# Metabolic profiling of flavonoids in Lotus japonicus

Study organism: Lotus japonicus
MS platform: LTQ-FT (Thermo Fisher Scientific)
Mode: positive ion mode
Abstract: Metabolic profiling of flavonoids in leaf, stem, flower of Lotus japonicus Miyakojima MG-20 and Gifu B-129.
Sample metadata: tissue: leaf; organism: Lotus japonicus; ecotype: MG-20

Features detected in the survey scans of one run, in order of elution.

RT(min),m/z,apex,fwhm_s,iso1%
37.74,250.2104,5.3e4,12,-
37.74,950.3569,2.2e4,7,51
37.77,955.3130,3.7e4,10,42
37.78,250.2104,4.9e4,17,-
37.80,252.2180,9.4e4,21,-
37.83,460.6307,4.2e4,14,44
37.83,284.2079,3.6e4,21,-
37.89,667.3009,6.9e4,9,35
37.89,267.2370,3.4e4,23,-
37.96,252.2179,9.0e4,9,-
38.02,357.1195,1.8e4,9,-
38.05,619.2053,2.0e4,12,33
38.06,810.3931,1.6e4,58,-
38.08,919.2562,3.6e4,8,47
38.10,272.1924,7.7e4,17,-
38.10,261.1319,3.2e4,22,-
38.10,633.2423,2.0e4,8,-
38.13,589.1582,1.8e4,11,-
38.15,284.2079,3.7e4,13,-
38.15,540.6149,3.2e4,60,-
38.15,629.1508,1.8e4,12,48
38.15,670.3678,1.5e4,17,67
38.16,624.1952,2.4e4,12,25
38.16,607.1687,2.1e4,11,39
38.18,252.2179,8.3e4,11,-
38.18,267.2370,3.1e4,6,-
38.19,271.1853,2.6e4,5,-
38.21,261.1319,3.2e4,17,-
38.21,650.2688,1.7e4,10,-
38.21,853.2811,1.6e4,8,71
38.25,252.2179,8.1e4,6,-
38.27,271.1854,2.7e4,9,-
38.30,725.2323,2.2e4,8,-
38.33,272.1924,7.8e4,11,7
38.33,609.2691,1.8e4,39,-
38.35,1045.4198,3.1e4,8,63
38.36,511.2408,2.0e4,9,-
38.38,667.3006,3.9e4,8,36
38.39,250.2104,5.0e4,32,-
38.39,665.2848,1.6e4,8,-
38.41,295.2684,5.8e4,4,-
38.43,267.2370,3.3e4,17,-
38.46,519.2095,2.8e4,8,-
38.49,252.2179,7.9e4,6,-
38.49,336.1853,1.6e4,8,-
38.51,261.1319,3.0e4,4,-
38.52,633.2422,7.0e4,9,29
38.52,650.2688,2.5e4,9,27
38.53,271.1855,2.8e4,12,19
38.53,655.2241,1.8e4,9,-
38.57,609.2694,1.8e4,48,-
38.60,267.2369,3.3e4,3,-
38.61,884.2879,7.7e4,8,46
38.61,503.1209,2.7e4,8,-
38.63,652.2848,3.2e4,9,29
38.63,657.2401,2.5e4,9,-
38.64,281.0667,5.8e4,4,-
38.64,250.2104,5.5e4,8,-
38.64,406.0465,1.5e4,17,-
38.66,267.2371,3.3e4,9,-
38.66,261.1320,2.7e4,8,-
38.67,599.0746,2.9e4,17,-
38.67,385.0108,1.5e4,17,-
38.69,303.0489,3.1e4,13,-
38.69,879.1355,2.8e4,15,37
38.71,578.1538,5.4e4,12,29
38.71,386.0043,5.1e4,18,14
38.71,344.2294,2.3e4,185,-
38.71,894.1001,2.2e4,11,-
38.71,1143.2339,2.2e4,9,48
38.71,300.2029,2.0e4,31,-
38.71,773.2182,1.9e4,7,95
38.71,904.1059,1.6e4,10,-
38.72,252.2180,8.3e4,19,-
38.72,440.0705,8.1e4,14,39
38.72,863.1708,5.3e4,9,37
38.72,615.0471,5.2e4,15,-
38.72,895.1083,4.5e4,11,40
38.72,860.1623,3.7e4,9,82
38.72,300.0404,3.5e4,17,-
38.72,333.6511,2.4e4,8,34
38.72,430.0132,2.0e4,18,-
38.74,281.0668,9.6e4,12,13
38.74,623.0412,9.2e4,13,26
38.74,250.2104,5.4e4,5,-
38.74,689.2839,5.0e4,10,47
38.74,605.0917,3.9e4,15,-
38.74,378.0310,2.7e4,71,-
38.74,333.6530,2.0e4,9,42
38.74,1159.1989,2.0e4,11,-
38.74,905.0985,1.8e4,10,59
38.75,885.1531,4.2e4,11,45
38.75,627.0368,3.1e4,13,-
38.75,889.3458,2.5e4,18,-
38.75,371.2081,2.1e4,9,-
38.75,858.2157,2.1e4,9,-
38.75,947.3639,2.0e4,9,57
38.75,1175.1711,1.7e4,9,46
38.77,384.0074,9.5e4,19,-
38.77,903.1028,3.7e4,12,-
